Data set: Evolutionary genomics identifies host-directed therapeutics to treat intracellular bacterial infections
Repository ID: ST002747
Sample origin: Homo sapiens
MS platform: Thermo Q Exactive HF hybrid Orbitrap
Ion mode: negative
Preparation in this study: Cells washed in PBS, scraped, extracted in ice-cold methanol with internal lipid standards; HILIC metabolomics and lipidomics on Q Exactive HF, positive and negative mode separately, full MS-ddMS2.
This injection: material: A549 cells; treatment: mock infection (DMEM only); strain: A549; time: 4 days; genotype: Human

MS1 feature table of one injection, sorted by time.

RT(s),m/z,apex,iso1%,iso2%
350,859.535,4.7e5,49,-
350,173.926,1.8e5,-,-
351,857.520,2.0e5,54,-
351,300.078,1.7e5,-,-
351,344.183,1.0e5,-,-
352,861.551,6.3e5,54,-
352,61.988,9.5e5,-,-
353,116.928,4.8e5,-,-
353,833.520,4.1e5,47,-
353,863.562,1.6e5,35,-
354,835.534,2.2e5,-,-
354,61.988,1.1e6,-,-
354,96.970,4.6e5,-,-
354,836.538,1.0e5,-,-
355,807.504,1.2e5,46,-
356,126.881,1.2e5,-,-
356,255.822,4.3e5,-,-
356,257.819,4.1e5,-,-
356,197.808,2.5e5,-,-
356,195.811,1.9e5,-,-
356,259.816,1.4e5,-,-
356,199.805,1.2e5,-,-
357,96.970,6.0e5,-,-
357,140.986,2.8e5,-,-
357,116.928,5.0e5,-,-
357,273.146,2.3e5,13,-
357,126.881,1.3e5,-,-
358,431.197,1.0e5,-,-
359,173.045,2.8e5,-,-
359,126.881,1.6e5,-,-
361,316.167,1.6e5,17,-
362,61.988,1.3e6,-,-
362,128.960,1.4e5,-,-
362,68.996,1.7e5,-,-
362,148.007,1.8e5,-,-
363,311.159,2.1e5,13,-
363,306.167,1.5e5,-,-
363,301.130,1.3e5,20,37
363,116.928,5.3e5,-,-
363,279.148,5.1e5,13,32
363,343.096,1.6e5,18,-
363,61.988,1.3e6,-,-
363,442.231,1.3e5,26,-
365,126.905,6.6e5,-,-
365,189.858,5.9e5,-,-
365,91.019,2.1e5,-,-
365,227.104,1.8e5,14,-
365,90.987,1.8e5,-,-
366,180.900,3.1e5,-,-
366,158.847,2.7e5,-,-
366,258.916,1.2e5,-,-
366,91.006,1.8e5,-,-
367,300.078,1.7e5,14,-
367,126.881,1.6e5,-,-
367,92.928,1.3e5,-,-
367,263.140,2.7e5,17,-
367,172.868,2.0e5,-,-
367,161.842,1.1e5,-,-
368,136.910,1.1e5,-,-
368,187.861,9.8e5,-,-
368,126.881,1.9e5,-,-
368,240.911,1.3e5,-,-
368,61.988,1.2e6,-,-
368,96.970,7.1e5,-,-
368,102.957,1.5e5,-,-
369,140.986,3.0e5,-,-
369,146.966,1.2e5,-,-
369,128.878,1.0e5,-,-
369,170.871,3.0e5,-,-
371,87.009,7.0e5,-,-
371,512.273,3.9e5,30,-
371,548.249,1.1e5,29,27
371,324.133,1.0e5,-,-
372,91.005,1.7e5,-,-
372,316.167,2.8e5,18,-
372,441.236,1.6e5,26,-
372,171.033,1.2e5,-,-
373,449.143,3.7e5,21,-
373,91.020,2.2e5,-,-
373,135.031,1.2e5,-,-
373,181.062,1.2e6,-,-
373,439.114,2.6e5,21,26
373,165.022,2.6e5,-,-
373,227.067,2.5e5,-,-
373,351.144,2.1e5,18,37
373,403.137,2.0e5,-,-
373,183.077,1.3e5,-,-
373,378.163,1.1e5,-,-
374,354.144,1.2e5,-,-
375,126.905,6.3e5,-,-
376,413.004,2.3e5,20,-
376,381.067,1.3e5,-,-
376,303.050,1.2e6,12,34
376,330.069,5.0e5,11,-
376,365.050,2.2e5,-,-
376,325.032,1.5e5,-,-
376,557.136,1.1e5,24,-
377,535.155,4.7e5,-,-
377,335.061,3.7e5,-,-
377,256.099,2.5e5,-,-
